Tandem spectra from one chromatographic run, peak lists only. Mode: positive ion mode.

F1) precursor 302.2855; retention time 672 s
201.172 (rel. int. 100) 132.115 (rel. int. 82) 202.141 (rel. int. 42) 104.108 (rel. int. 29) 285.277 (rel. int. 22) 183.138 (rel. int. 22) 131.107 (rel. int. 21) 246.261 (rel. int. 15) 173.148 (rel. int. 12) 158.171 (rel. int. 11)

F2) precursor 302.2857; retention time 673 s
201.152 (rel. int. 100) 132.127 (rel. int. 86) 202.148 (rel. int. 39) 104.100 (rel. int. 31) 131.157 (rel. int. 21) 183.147 (rel. int. 21) 285.248 (rel. int. 20) 246.281 (rel. int. 16) 158.192 (rel. int. 13) 173.154 (rel. int. 13)

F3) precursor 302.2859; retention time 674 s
201.140 (rel. int. 100) 132.138 (rel. int. 90) 202.165 (rel. int. 43) 104.121 (rel. int. 33) 183.131 (rel. int. 22) 131.118 (rel. int. 21) 285.285 (rel. int. 21) 246.301 (rel. int. 19) 173.157 (rel. int. 14) 158.164 (rel. int. 13)

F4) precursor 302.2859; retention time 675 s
201.168 (rel. int. 100) 132.139 (rel. int. 88) 202.149 (rel. int. 42) 104.105 (rel. int. 31) 183.162 (rel. int. 23) 131.129 (rel. int. 20) 285.245 (rel. int. 16) 173.121 (rel. int. 13) 103.123 (rel. int. 12) 158.151 (rel. int. 11)

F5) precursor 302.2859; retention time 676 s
201.126 (rel. int. 100) 132.110 (rel. int. 84) 202.126 (rel. int. 43) 104.075 (rel. int. 34) 183.149 (rel. int. 23) 131.102 (rel. int. 23) 285.256 (rel. int. 17) 246.250 (rel. int. 17) 173.123 (rel. int. 15) 103.080 (rel. int. 13)

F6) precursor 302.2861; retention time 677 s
201.178 (rel. int. 100) 132.127 (rel. int. 95) 202.186 (rel. int. 41) 131.174 (rel. int. 23) 183.171 (rel. int. 20) 158.200 (rel. int. 15) 285.306 (rel. int. 14) 173.184 (rel. int. 12) 176.180 (rel. int. 11) 228.241 (rel. int. 9)

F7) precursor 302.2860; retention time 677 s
201.159 (rel. int. 100) 132.092 (rel. int. 93) 202.154 (rel. int. 44) 104.126 (rel. int. 35) 131.131 (rel. int. 25) 183.172 (rel. int. 21) 246.260 (rel. int. 17) 103.124 (rel. int. 15) 173.152 (rel. int. 14) 158.167 (rel. int. 13)

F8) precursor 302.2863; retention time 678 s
132.108 (rel. int. 100) 201.137 (rel. int. 88) 202.131 (rel. int. 39) 104.100 (rel. int. 33) 131.119 (rel. int. 27) 183.145 (rel. int. 20) 246.262 (rel. int. 14) 158.151 (rel. int. 13) 173.157 (rel. int. 13) 103.092 (rel. int. 13)

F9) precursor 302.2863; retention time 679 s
132.108 (rel. int. 100) 201.177 (rel. int. 81) 202.187 (rel. int. 35) 104.114 (rel. int. 33) 131.139 (rel. int. 25) 183.143 (rel. int. 19) 103.125 (rel. int. 15) 246.263 (rel. int. 14) 158.177 (rel. int. 14) 176.175 (rel. int. 10)

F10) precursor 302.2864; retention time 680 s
132.101 (rel. int. 100) 201.173 (rel. int. 82) 104.109 (rel. int. 37) 202.166 (rel. int. 35) 131.124 (rel. int. 27) 183.188 (rel. int. 18) 103.126 (rel. int. 15) 158.149 (rel. int. 15) 246.278 (rel. int. 13) 173.166 (rel. int. 12)

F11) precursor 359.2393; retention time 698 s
299.117 (rel. int. 100) 341.377 (rel. int. 79) 327.303 (rel. int. 50) 185.127 (rel. int. 37) 313.258 (rel. int. 21) 303.276 (rel. int. 15) 315.302 (rel. int. 14) 285.198 (rel. int. 10) 167.197 (rel. int. 7) 331.213 (rel. int. 6)

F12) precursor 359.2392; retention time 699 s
299.027 (rel. int. 100) 341.312 (rel. int. 51) 327.254 (rel. int. 50) 185.133 (rel. int. 21) 315.226 (rel. int. 19) 313.247 (rel. int. 15) 303.318 (rel. int. 15) 285.205 (rel. int. 9) 167.136 (rel. int. 8) 317.025 (rel. int. 8)

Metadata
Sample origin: Homo sapiens
Mass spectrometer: LTQ Orbitrap Velos (Thermo Scientific)
Study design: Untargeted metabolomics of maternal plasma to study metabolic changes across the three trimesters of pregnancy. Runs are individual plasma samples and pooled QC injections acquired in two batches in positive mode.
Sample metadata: material: maternal plasma
Title: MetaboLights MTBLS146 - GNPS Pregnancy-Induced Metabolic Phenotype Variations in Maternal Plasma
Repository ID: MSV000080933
